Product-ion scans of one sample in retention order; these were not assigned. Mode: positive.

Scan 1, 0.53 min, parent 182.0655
strong (>30%): 136.075 165.055 123.043
medium (5-30%): 119.049 147.042 137.079
weak (<5%): 91.055 113.964 165.023 137.058

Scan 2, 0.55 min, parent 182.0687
strong (>30%): 136.076 165.054
medium (5-30%): 123.043 147.045 119.050 91.054
weak (<5%): 166.058 118.063 137.078 159.972

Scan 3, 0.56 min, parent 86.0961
strong (>30%): 86.096
medium (5-30%): 84.958 85.890
weak (<5%): 86.058

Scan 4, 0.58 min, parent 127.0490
strong (>30%): 127.048 84.960
medium (5-30%): 110.021 100.073 109.074
weak (<5%): 81.068

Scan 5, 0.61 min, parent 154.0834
strong (>30%): 110.033 136.014 154.084 128.044
medium (5-30%): 126.977 139.999 88.950

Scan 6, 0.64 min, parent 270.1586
strong (>30%): 270.157 211.108
medium (5-30%): 165.101 193.098 212.107
weak (<5%): 253.131 192.107 153.062 213.121 158.093 232.022 251.149 225.133 120.080 256.103 84.960 121.077 141.065 210.122 112.087 183.113 244.976 118.085 123.054 136.075 85.101 125.132 196.968 166.103 252.141 188.919 211.003 252.068

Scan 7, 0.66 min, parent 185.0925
strong (>30%): 185.091
medium (5-30%): 86.058
weak (<5%): 159.966 170.067 128.069 98.973 136.076 101.005 126.966 160.971 111.967 116.971 131.976

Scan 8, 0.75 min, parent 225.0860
strong (>30%): 152.056
medium (5-30%): 209.130 153.037 110.072 166.050 147.099
weak (<5%): 84.045 135.026 164.061 151.049 207.040 140.034 165.053 161.131

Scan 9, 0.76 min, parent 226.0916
strong (>30%): 152.057
medium (5-30%): 135.029 209.134 153.050 226.092 152.026 126.027
weak (<5%): 110.039 171.059 208.083 149.103 202.106 177.008 156.074 185.929 198.956 216.995

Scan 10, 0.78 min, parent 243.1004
strong (>30%): 225.086
medium (5-30%): 197.089 126.011 243.099 86.057 226.092 125.007 181.112 166.099
weak (<5%): 141.068 144.024 198.097 190.042 179.118 227.068 163.075 180.052 97.099 154.055 145.988 197.924 98.937 198.035 212.107

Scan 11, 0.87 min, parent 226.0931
strong (>30%): 152.057
medium (5-30%): 226.091 153.059
weak (<5%): 197.095 135.033 209.121 84.945 164.059 206.943 184.056 154.057 180.962 109.104 216.907

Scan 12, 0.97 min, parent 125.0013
strong (>30%): 84.960
medium (5-30%): 78.996 120.979 102.969

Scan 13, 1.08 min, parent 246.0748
strong (>30%): 126.012
medium (5-30%): 227.061 198.029 228.061 195.028 202.027
weak (<5%): 84.080 219.020 188.998 116.028 127.013 246.077 88.037 125.003 137.962 144.019 199.040 211.102 114.002 172.099

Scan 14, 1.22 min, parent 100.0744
strong (>30%): 100.076
medium (5-30%): 96.998

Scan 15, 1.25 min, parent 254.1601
strong (>30%): 254.159 238.116 137.044 195.113
medium (5-30%): 237.139 138.049 196.115 121.083 194.127 209.132 181.162 138.088 198.877 125.066 151.972 181.101 149.130 214.862 167.103
weak (<5%): 119.068 161.030

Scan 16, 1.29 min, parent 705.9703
strong (>30%): 644.014
medium (5-30%): 705.969 309.144 455.961 540.386 620.099 87.049 207.956 294.940 412.973 634.978 607.627 472.041 566.153 268.835 676.959 603.024 645.014 285.083 524.964 602.007 640.110 644.167 484.050 598.047 559.176
weak (<5%): 382.878 449.943

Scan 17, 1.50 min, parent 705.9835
strong (>30%): 644.013 705.984
medium (5-30%): 645.017 602.025 685.977 614.772 601.920 370.952 504.314 643.935 405.489 643.874 244.914 84.080 355.237 600.490 609.011 274.051 646.009 672.980
weak (<5%): 249.931 324.995 477.999 555.567 613.981 460.000 602.721 86.098 393.966 414.371 422.017 689.839 614.695 622.021

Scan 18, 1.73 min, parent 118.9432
strong (>30%): 118.086
medium (5-30%): 119.090 119.056
weak (<5%): 118.975 119.041 117.964 118.943

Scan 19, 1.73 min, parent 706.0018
strong (>30%): 644.012
medium (5-30%): 705.994 645.027 602.014 602.084 331.958 459.966 489.270 457.967 393.957 429.883 409.862 421.952 513.841 637.988 84.912 86.098 478.969 657.971 87.100 519.986 611.361 688.866 294.934 421.066
weak (<5%): 316.883 641.279 590.900 511.945 647.622

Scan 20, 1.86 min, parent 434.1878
strong (>30%): 434.193
medium (5-30%): 201.071 387.272 183.079 211.134 289.009 150.090 395.460 163.121 169.100 226.868 201.144 215.071 161.071 266.090 202.068 252.085 409.254 306.134 323.144 267.164 357.222 413.220

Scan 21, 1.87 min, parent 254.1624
strong (>30%): 254.158 195.113 238.118
medium (5-30%): 196.111 234.947 134.065 246.900 237.135 237.217 211.918 231.934 236.098 125.070 157.008
weak (<5%): 152.066 167.115

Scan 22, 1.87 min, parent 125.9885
strong (>30%): 84.959
medium (5-30%): 102.968 110.022

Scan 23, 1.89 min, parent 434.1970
strong (>30%): 417.142 170.095 417.188 205.922 257.195 158.126 159.060 215.187 300.097 350.205 392.809 127.085 144.003 254.042 376.130 360.055 386.896 322.139 322.288 357.314

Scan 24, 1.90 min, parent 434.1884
strong (>30%): 434.188
medium (5-30%): 329.002 349.061 276.086 183.105 144.045 169.094 417.157 155.046 146.164 291.132 350.217 131.992 172.063 231.126 266.089 343.208
weak (<5%): 416.186 142.938 398.095 257.185 388.102 137.131 198.158

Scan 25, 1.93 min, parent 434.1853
strong (>30%): 434.189
medium (5-30%): 324.164 432.214 277.131 316.989 112.110 323.160 178.004 305.140 313.190 291.925 384.885 400.336
weak (<5%): 187.074 375.087 416.178 210.908 295.957 185.153 392.192 159.057 363.104 417.184 133.049 394.091 274.107 183.106 246.111 288.924 391.101 432.115 337.195 347.194 404.180 418.162

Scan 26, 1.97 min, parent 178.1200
strong (>30%): 178.123
medium (5-30%): 91.053 119.049 120.079 155.985 150.059 150.016 97.985 128.952
weak (<5%): 138.032

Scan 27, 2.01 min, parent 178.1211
strong (>30%): 178.122
medium (5-30%): 119.049 131.003 149.012
weak (<5%): 153.957 150.008 137.019 161.032 168.018 160.069 131.954

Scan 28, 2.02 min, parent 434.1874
strong (>30%): 434.190
medium (5-30%): 169.095 416.175 323.151 309.198
weak (<5%): 406.197 272.144 121.102 389.236 277.121 349.140 274.108 126.101 369.418 118.032 209.090 86.058 347.165 128.125 195.116 309.291 415.072 361.019 387.961 201.070 262.108 430.132 145.057 407.077 130.143 173.996 223.067 308.189 385.834 418.165 139.089

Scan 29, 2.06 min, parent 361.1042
strong (>30%): 361.106 267.076 239.079
medium (5-30%): 268.079 211.088 210.074 331.067 264.078 294.090 318.114 210.015 142.084 155.059 240.083 277.125 328.149 295.093 309.073 343.102 239.027 242.097 268.206 350.699 315.091 332.087 166.062 181.045 245.036 259.018

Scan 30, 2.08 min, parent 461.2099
strong (>30%): 242.099
medium (5-30%): 243.103 410.085 331.096 228.898 294.129 371.981 379.986 238.116 298.106 442.168 297.068 417.856 214.908 349.091 277.126 458.218
weak (<5%): 356.126 199.109

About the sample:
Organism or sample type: Homo sapiens
Mass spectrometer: maXis impact HD
Extract: 90% ethanol-water
Material: stool (fecal swab)
Method: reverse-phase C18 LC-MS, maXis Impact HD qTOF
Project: American Gut Phase 1 - Metabolomics
